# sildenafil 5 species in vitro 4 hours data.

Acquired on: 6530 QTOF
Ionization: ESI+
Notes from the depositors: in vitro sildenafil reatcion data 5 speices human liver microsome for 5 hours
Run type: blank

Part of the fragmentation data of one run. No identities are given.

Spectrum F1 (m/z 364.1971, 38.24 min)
strong (>30%): 101.0596 107.0818 113.0142 123.0556 137.0582 144.9682 153.0536 192.0175 200.0956 202.9007 204.8910 234.9018 237.0100 272.8882
medium (5-30%): 228.7939 237.1037 262.8939 287.1087

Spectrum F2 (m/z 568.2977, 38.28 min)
strong (>30%): 100.0482
medium (5-30%): 101.0499 105.0749 172.0543 209.0629 333.0451 357.7856 386.0226 509.0711
weak (<5%): 101.0183 107.0841 135.0416 145.0596 252.1444 405.1010 448.7689 507.4575 551.2302

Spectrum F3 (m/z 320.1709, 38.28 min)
strong (>30%): 100.0455 125.0602 202.8990
medium (5-30%): 101.9471 102.0132 113.9338 121.0980 124.9540 144.1012 144.9645 145.1067 162.8978 174.0389 176.0742 184.9180 189.0704 203.7948 241.8848

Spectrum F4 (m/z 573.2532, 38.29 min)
strong (>30%): 573.2460
medium (5-30%): 113.0571 128.0718 133.0920 249.0560 327.7881 343.1353 343.7199 360.1325 457.2096 457.2724 492.5063 502.2249
weak (<5%): 108.8453 128.1591 157.0941 253.1078 419.3027

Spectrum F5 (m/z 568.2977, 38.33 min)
strong (>30%): 100.0480
medium (5-30%): 100.9378 112.0447 170.9569 207.9175 224.8719 226.1027 434.8297
weak (<5%): 100.1179 104.1217 112.1132 189.9058 284.1432 391.0005 391.4039 414.9752 422.8075 553.5684

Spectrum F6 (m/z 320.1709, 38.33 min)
strong (>30%): 100.0454 122.9567 134.0929 202.9106 226.0139
medium (5-30%): 105.0728 114.9127 118.9152 135.9668 140.9551 157.0452 172.8544 182.9271 184.9016 200.9259 220.9219 244.8863 256.8400

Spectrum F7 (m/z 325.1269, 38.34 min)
strong (>30%): 100.9304 202.9081
medium (5-30%): 118.0808 122.0295 125.0807 143.1538 144.0512 163.8195 164.9144 164.9720 165.0720 174.9093 184.9218 194.8980 200.9185 210.0821 221.0924 264.8722

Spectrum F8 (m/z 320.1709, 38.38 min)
strong (>30%): 100.0461 105.0673 124.0818 125.0261 202.9075
medium (5-30%): 104.9508 112.9668 124.9366 125.0595 129.8577 140.9591 171.9896 172.9346 175.8846 184.8946 186.9297 220.9228 262.8853

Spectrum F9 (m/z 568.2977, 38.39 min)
strong (>30%): 100.0483 101.0450
medium (5-30%): 101.0787 107.0437 113.0168 116.9148 117.0541 158.0366 175.0948 208.1532 254.2150 289.1152 349.8009 350.1995 377.2168
weak (<5%): 156.0713 158.0782 296.9028

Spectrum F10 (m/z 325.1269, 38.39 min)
strong (>30%): 106.9617 128.9881 178.9477 202.9089
medium (5-30%): 112.1106 142.9095 150.9494 161.0223 172.0771 174.8823 176.8901 186.9154 190.0204 190.8443 195.8414 196.8950 220.9134 227.8758

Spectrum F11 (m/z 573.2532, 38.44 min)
strong (>30%): 233.0667 343.1376 366.8149
medium (5-30%): 191.1537 208.2018 227.8339 251.9494 328.3173 338.9369 343.1941 370.9088 374.8002 399.2231 400.2245 406.8120 483.2983 490.1767 515.1985

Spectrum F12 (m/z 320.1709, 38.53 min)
strong (>30%): 202.9080 220.9175
medium (5-30%): 100.0459 100.0698 118.9152 122.0634 122.9416 131.0020 148.9062 156.9071 176.8771 183.9415 196.8692 201.1956 230.9090 233.7894 243.1239 262.9049

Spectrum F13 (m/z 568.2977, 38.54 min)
strong (>30%): 100.0490 107.0826
medium (5-30%): 101.0470 102.0322 192.0808 227.9163 259.1795 274.9363 286.1879 288.1511 294.9409 337.2878 352.8653 363.9169 420.7713 470.1035 496.8338 548.4659

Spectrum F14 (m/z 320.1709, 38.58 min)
strong (>30%): 184.9062 202.9091
medium (5-30%): 100.0472 100.8862 101.0496 111.0809 125.0636 131.0489 134.8913 140.9600 144.0093 152.8932 158.8958 194.8531 200.9418 220.9123 244.8743 256.8155

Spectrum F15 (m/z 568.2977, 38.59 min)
strong (>30%): 100.0470 130.9957
medium (5-30%): 100.1400 198.2142 221.0148 368.9820 376.3762 405.1024 420.9983 433.3264 464.7865 472.3535 484.0327
weak (<5%): 262.2760 340.9880 399.1317 405.7923 501.7611

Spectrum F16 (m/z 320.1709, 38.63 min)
strong (>30%): 100.0448 113.0544 140.9566 142.9686 155.8867 184.9069 186.9072 202.9058 214.9297 220.9083
medium (5-30%): 124.9597 134.9622 146.9758 160.9616 190.8890 203.0957 203.9167 246.8875

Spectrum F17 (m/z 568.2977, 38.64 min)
strong (>30%): 100.0462 430.8037
medium (5-30%): 100.1010 121.8906 136.0740 142.9677 177.1145 222.9961 273.2067 284.7181 347.8110 347.8716 395.1161 417.8029 420.7505 434.0948 553.5414
weak (<5%): 385.2542

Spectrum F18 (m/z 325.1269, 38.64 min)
strong (>30%): 130.0005 171.8573 202.9112 220.9160
medium (5-30%): 102.0154 112.9720 133.9199 144.9225 173.1158 178.9449 184.9029 184.9445 192.8912 202.9640 244.8675 246.8719 246.9186 269.9252

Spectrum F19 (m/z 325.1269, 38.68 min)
strong (>30%): 122.9291 160.8796 167.8330 171.0171 194.8732 202.9072 220.9173 264.8795 280.8948
medium (5-30%): 144.9214 152.9525 157.8730 184.9297 208.9376 230.8810 234.9360 246.8665 253.1287

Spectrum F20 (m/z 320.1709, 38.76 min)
strong (>30%): 100.9249 130.8603 132.9677 168.9012 184.9062 202.9065 202.9471 220.9214
medium (5-30%): 132.9145 141.9141 166.1271 171.0685 172.8542 228.8875 229.2166 238.8726 244.8748 260.8550

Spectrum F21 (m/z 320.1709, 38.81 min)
strong (>30%): 130.8666 160.9043 188.9093 202.9059 220.9090 256.8283
medium (5-30%): 102.9664 105.0612 124.9566 133.0765 186.8328 196.8703 238.0612 256.9081 257.0208 261.0907 285.1622

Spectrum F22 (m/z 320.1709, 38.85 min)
strong (>30%): 142.9699 202.9024 262.8848
medium (5-30%): 111.9633 114.9454 122.8724 136.0520 139.9836 142.9407 146.9691 184.9135 188.9467 220.9176 227.1994 256.8472
weak (<5%): 114.9885 177.0812 263.0063

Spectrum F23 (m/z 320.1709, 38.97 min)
strong (>30%): 109.0585 116.9205 136.9047 158.9329 172.9206 202.9087 220.9194
medium (5-30%): 100.0473 102.9697 116.9435 122.9624 123.0152 168.9229 180.9799 188.8908 198.9241 201.0186 244.8853

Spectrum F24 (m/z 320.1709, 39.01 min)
strong (>30%): 174.9268 202.9092
medium (5-30%): 116.9308 124.9573 139.0399 142.0758 143.0869 164.9366 165.0302 168.8999 202.9999 220.9164 224.9967 226.1252 244.8688 262.8944
weak (<5%): 117.0070 294.7047

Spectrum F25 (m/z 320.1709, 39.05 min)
strong (>30%): 202.9066
medium (5-30%): 100.9482 140.0583 168.9070 168.9448 168.9806 172.8655 172.9389 172.9727 174.9999 200.9230 244.8763 267.7697
weak (<5%): 141.9598 183.9254 202.9837 203.0713 232.9873

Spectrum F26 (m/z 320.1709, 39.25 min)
strong (>30%): 140.9523 168.8980 202.9070 228.8973
medium (5-30%): 104.9695 118.9199 125.0577 140.9839 141.9503 164.8978 172.9546 180.9311 184.8959 188.9138 188.9384 206.1091 245.0025 253.9715

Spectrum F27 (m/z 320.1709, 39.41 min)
strong (>30%): 134.9073 152.9559 156.0023 159.0152 168.8719 184.8988 202.9100 244.8774
medium (5-30%): 114.0152 134.9496 147.0780 160.9377 176.8629 202.9979 246.1412 258.9033 275.0217 278.0632

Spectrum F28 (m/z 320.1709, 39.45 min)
strong (>30%): 106.0149 117.0054 125.0612 130.9601 140.9224 202.9076 220.9183
medium (5-30%): 118.9180 120.9473 139.8262 140.9405 140.9786 160.0877 169.8951 175.8859 180.9771 189.0591 212.7543

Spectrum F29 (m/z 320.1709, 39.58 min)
strong (>30%): 137.9365 202.9067 256.8221
medium (5-30%): 100.0044 105.0741 127.0235 132.9695 160.9046 184.9220 194.8280
weak (<5%): 100.9962 109.9770 152.9091 188.0323 256.8981 286.8452 294.7343 296.7120

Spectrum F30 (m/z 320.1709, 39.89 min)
strong (>30%): 100.9248 202.9155 220.9183
medium (5-30%): 103.0514 112.9662 128.0734 128.9402 132.9639 136.9184 140.9587 162.9040 170.9087 172.9577 180.9470 211.7641
weak (<5%): 158.9311 203.0020 269.1068
